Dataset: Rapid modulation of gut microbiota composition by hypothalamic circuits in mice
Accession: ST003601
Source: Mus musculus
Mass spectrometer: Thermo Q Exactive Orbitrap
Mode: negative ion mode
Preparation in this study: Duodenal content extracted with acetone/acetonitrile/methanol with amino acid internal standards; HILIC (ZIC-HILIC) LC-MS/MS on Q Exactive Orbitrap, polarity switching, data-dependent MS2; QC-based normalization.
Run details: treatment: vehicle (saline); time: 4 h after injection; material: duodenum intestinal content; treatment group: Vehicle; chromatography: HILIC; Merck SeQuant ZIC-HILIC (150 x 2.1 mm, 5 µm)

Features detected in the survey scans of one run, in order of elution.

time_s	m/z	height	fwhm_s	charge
903	245.9843	1.7e6	105	1
903	196.9240	1.5e6	10	-
903	231.9320	1.5e6	42	-
919	61.9883	5.0e6	22	-
926	91.0044	2.1e8	32	-
935	89.0251	4.8e6	25	-
942	61.9883	5.5e6	42	-
942	146.9672	3.3e6	48	-
967	91.0044	2.3e8	48	-
967	128.0366	3.6e6	54	-
970	154.0634	1.6e7	16	1
970	163.0746	5.2e6	16	-
970	217.0583	2.1e6	16	1
980	93.0086	2.1e6	87	-
990	91.0044	2.2e8	32	1
990	173.1054	1.4e7	13	1
990	219.1103	1.0e6	13	-
996	89.0251	5.1e6	83	-
1028	112.0530	3.1e6	45	-
1031	92.0077	5.0e6	29	-
1031	89.0251	4.5e6	19	-
1031	255.1100	8.6e5	16	-
1044	91.0044	2.2e8	42	-
1051	61.9883	5.7e6	19	-
1067	61.9883	5.7e6	26	-
1079	91.0044	2.1e8	38	-
1083	61.9883	5.4e6	13	-
1089	92.0077	5.1e6	29	-
1092	61.9883	5.3e6	10	-
1099	112.0530	2.5e6	74	-
1099	162.8402	1.4e6	83	-
1105	91.0044	2.2e8	10	-
1105	61.9883	5.8e6	38	-
1105	89.0251	5.0e6	80	-
1108	91.0015	1.7e6	90	-
1115	93.0086	2.3e6	138	-
1127	128.0366	4.3e6	42	-
1131	91.0044	2.2e8	48	-
1131	160.8431	1.7e6	90	-
1134	89.0251	5.0e6	97	-
1153	61.9883	5.9e6	29	-
1153	162.8402	2.2e6	32	-
1163	162.8402	2.7e6	13	-
1182	61.9883	5.7e6	83	-
1182	160.8431	3.2e6	58	-
1182	214.8805	2.8e6	81	-
1195	91.0043	2.3e8	42	-
1208	187.8618	6.6e6	87	-
1208	189.8589	4.1e6	87	-
1208	160.8430	4.0e6	29	1
1221	91.0043	2.3e8	16	1
1234	174.9568	2.6e6	42	1
1243	91.0044	2.1e8	13	-
1250	91.0043	2.2e8	22	-
1250	61.9883	5.4e6	42	-
1250	162.8400	3.3e6	32	-
1259	89.0251	4.6e6	22	-
1266	160.8430	3.7e6	45	-
1285	91.0044	2.3e8	29	1
1285	160.8431	4.5e6	13	-
1295	91.0015	1.7e6	35	-
1311	61.9883	5.5e6	87	-
1317	160.8432	4.9e6	151	-
1320	91.0044	2.3e8	29	-
1327	128.0367	2.5e6	26	-
1336	91.0016	1.8e6	54	-
1362	91.0044	2.4e8	39	-
1362	128.0367	2.9e6	35	-
1375	89.0252	4.8e6	55	-
1378	91.0014	1.6e6	51	-
1381	91.0044	2.4e8	29	-
1394	89.0252	4.9e6	93	-
1400	128.0367	2.7e6	35	-
1413	61.9883	5.8e6	58	-
1439	61.9884	5.2e6	19	-
1439	243.8995	1.6e6	251	-
1442	93.0087	2.2e6	48	-
1442	91.0018	1.6e6	68	-
1445	91.0014	1.6e6	48	-
1449	128.0367	3.5e6	39	-
1462	92.0077	5.3e6	16	-
1475	91.0044	2.2e8	13	1
1478	128.0367	4.3e6	16	-
1481	160.8433	4.8e6	74	-
1484	112.0531	1.3e6	167	-
1497	128.0367	3.3e6	26	-
1500	91.0044	2.1e8	13	-
1500	93.0087	2.0e6	16	-
1513	91.0045	2.1e8	35	-
1513	214.8808	7.2e6	209	-
1513	216.8774	2.2e6	199	-
1513	241.8994	1.3e6	161	-
1516	91.0014	1.6e6	32	-
1516	191.8561	1.3e6	276	-
1516	159.8798	1.1e6	277	-
1526	187.8621	1.4e7	299	1
1526	160.8433	5.4e6	48	-
1526	162.8404	5.3e6	260	-
1526	91.0017	1.5e6	51	-
1529	61.9883	6.3e6	35	-
